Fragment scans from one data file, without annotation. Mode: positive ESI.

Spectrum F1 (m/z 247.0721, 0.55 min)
135.002 93
214.941 183
215.089 205
228.232 88
228.957 999
247.073 277

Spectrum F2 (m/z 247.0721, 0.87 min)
135.002 94
214.941 181
215.088 211
228.232 118
228.957 999
229.195 52
247.072 278

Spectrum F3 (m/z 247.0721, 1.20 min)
135.003 57
214.941 163
215.089 220
228.231 133
228.957 999
229.195 43
247.072 325

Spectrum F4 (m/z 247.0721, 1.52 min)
135.003 73
214.941 165
215.089 202
228.231 82
228.957 999
229.196 51
247.072 288

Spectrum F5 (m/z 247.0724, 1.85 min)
135.002 65
214.941 174
215.089 179
228.232 91
228.957 999
229.196 50
247.073 291

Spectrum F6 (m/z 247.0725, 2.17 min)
135.002 74
214.941 160
215.089 183
228.232 68
228.957 999
247.073 261

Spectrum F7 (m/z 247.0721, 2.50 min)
135.003 71
214.941 170
215.089 186
228.232 71
228.957 999
229.196 44
247.073 260

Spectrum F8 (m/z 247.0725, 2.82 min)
135.002 69
214.941 184
215.088 199
228.232 58
228.957 999
247.073 277

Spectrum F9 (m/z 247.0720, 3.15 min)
135.002 71
214.941 167
215.089 173
228.231 63
228.957 999
229.196 43
247.072 292

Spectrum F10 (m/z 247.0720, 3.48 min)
135.002 90
214.941 181
215.089 200
228.232 53
228.957 999
247.072 298

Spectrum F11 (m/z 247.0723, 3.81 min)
135.003 67
214.941 178
215.089 197
228.232 47
228.957 999
229.043 40
229.195 42
247.073 253

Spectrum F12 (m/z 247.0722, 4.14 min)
135.003 69
199.119 53
214.941 193
215.088 193
228.232 67
228.957 999
229.195 42
247.073 323

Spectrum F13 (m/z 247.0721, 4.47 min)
135.002 84
214.941 177
215.089 224
228.232 55
228.957 999
229.195 41
247.072 255

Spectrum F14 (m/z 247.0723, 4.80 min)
135.002 78
214.941 171
215.089 213
228.232 63
228.957 999
229.194 57
247.073 280

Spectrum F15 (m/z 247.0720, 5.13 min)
135.002 79
214.941 153
215.089 173
228.231 48
228.957 999
229.194 46
247.072 270

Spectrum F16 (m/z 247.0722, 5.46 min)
135.003 85
199.116 63
214.941 154
215.089 182
228.232 110
228.957 999
247.073 320

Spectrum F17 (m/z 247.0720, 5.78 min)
135.003 72
199.115 63
214.941 184
215.089 199
228.231 74
228.957 999
229.195 47
247.072 294

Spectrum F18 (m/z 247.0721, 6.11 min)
135.002 103
214.941 175
215.089 220
228.232 79
228.957 999
229.195 41
247.072 268

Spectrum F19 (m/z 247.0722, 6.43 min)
135.002 81
214.941 182
215.088 194
228.232 115
228.927 48
228.957 999
229.194 49
247.072 333

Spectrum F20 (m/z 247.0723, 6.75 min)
135.002 63
199.116 54
214.941 181
215.089 204
228.231 98
228.957 999
229.195 51
247.072 324

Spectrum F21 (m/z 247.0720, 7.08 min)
135.002 74
199.110 54
214.941 163
215.088 227
228.231 80
228.957 999
229.194 55
247.072 284

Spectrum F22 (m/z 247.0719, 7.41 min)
135.003 61
214.941 161
215.088 217
228.231 64
228.957 999
247.073 289

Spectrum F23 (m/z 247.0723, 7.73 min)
135.002 68
214.941 171
215.089 220
228.232 116
228.957 999
247.073 363

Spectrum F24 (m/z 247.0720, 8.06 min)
135.003 70
199.111 58
214.941 174
215.089 200
228.231 92
228.957 999
247.072 266

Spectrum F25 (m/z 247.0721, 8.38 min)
135.003 65
199.111 51
214.941 145
215.088 184
228.232 63
228.957 999
247.072 281

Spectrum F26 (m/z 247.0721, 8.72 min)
135.002 81
214.941 159
215.089 226
228.232 82
228.957 999
247.073 238

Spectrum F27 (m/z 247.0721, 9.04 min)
135.002 74
214.941 145
215.089 232
228.232 84
228.957 999
247.072 259

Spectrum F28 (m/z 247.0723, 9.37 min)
135.002 67
214.941 164
215.089 290
228.231 73
228.957 999
229.194 53
247.072 288

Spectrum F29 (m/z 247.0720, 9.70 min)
135.002 86
214.941 159
215.088 213
228.232 82
228.957 999
229.194 48
247.073 295

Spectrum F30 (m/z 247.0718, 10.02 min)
135.003 64
214.941 183
215.089 263
228.232 67
228.957 999
229.194 44
247.072 298

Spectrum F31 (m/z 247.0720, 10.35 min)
135.002 67
214.941 153
215.089 239
228.232 76
228.957 999
229.195 59
247.073 306

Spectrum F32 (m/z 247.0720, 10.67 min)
135.002 60
214.941 195
215.089 235
228.231 87
228.957 999
229.194 55
247.072 315

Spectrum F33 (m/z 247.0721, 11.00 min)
135.002 76
214.941 202
215.088 249
217.105 41
228.232 69
228.957 999
247.072 294

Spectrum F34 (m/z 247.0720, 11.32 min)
135.003 70
214.941 166
215.088 246
217.105 45
228.232 80
228.957 999
229.196 57
247.072 299

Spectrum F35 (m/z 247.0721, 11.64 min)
135.002 78
199.107 46
214.941 176
215.089 255
228.231 73
228.957 999
229.194 44
247.073 312

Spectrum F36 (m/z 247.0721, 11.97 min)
135.002 78
199.108 52
214.941 185
215.088 268
228.232 67
228.957 999
247.073 261

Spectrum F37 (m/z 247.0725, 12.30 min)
135.002 78
199.107 44
214.941 164
215.089 224
228.232 69
228.957 999
229.194 42
247.072 294

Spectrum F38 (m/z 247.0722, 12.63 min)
135.002 69
214.941 157
215.089 237
217.104 40
228.231 90
228.957 999
229.195 50
247.072 334

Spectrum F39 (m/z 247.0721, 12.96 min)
135.002 76
214.941 161
215.089 276
228.232 67
228.957 999
247.072 323

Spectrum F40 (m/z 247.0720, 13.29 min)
135.002 84
214.941 186
215.089 281
228.232 109
228.956 999
229.194 50
247.072 381

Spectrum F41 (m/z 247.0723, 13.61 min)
135.003 107
214.941 173
215.089 231
228.232 100
228.957 999
247.072 351

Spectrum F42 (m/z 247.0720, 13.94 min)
135.002 79
214.941 156
215.089 247
228.232 90
228.957 999
229.194 49
247.072 325

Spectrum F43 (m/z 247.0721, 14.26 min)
135.002 60
214.941 159
215.089 280
228.232 63
228.957 999
247.073 233

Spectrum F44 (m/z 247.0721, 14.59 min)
135.002 80
214.941 162
215.089 282
217.105 43
228.232 57
228.957 999
229.196 42
247.073 239

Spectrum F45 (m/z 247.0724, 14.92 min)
135.002 48
199.107 53
214.941 158
215.089 301
228.232 88
228.957 999
229.195 47
247.073 289

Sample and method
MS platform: LTQ Orbitrap
Material: polyphenol standard compound
Extract: 75% methanol with 0.1% formic acid
Run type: standard
Study: MSn study of polyphenol standards
Tags: Reference compounds, Standards, Polyphenols, Flavonoids, MSn fragmentation, Spectral trees
MassIVE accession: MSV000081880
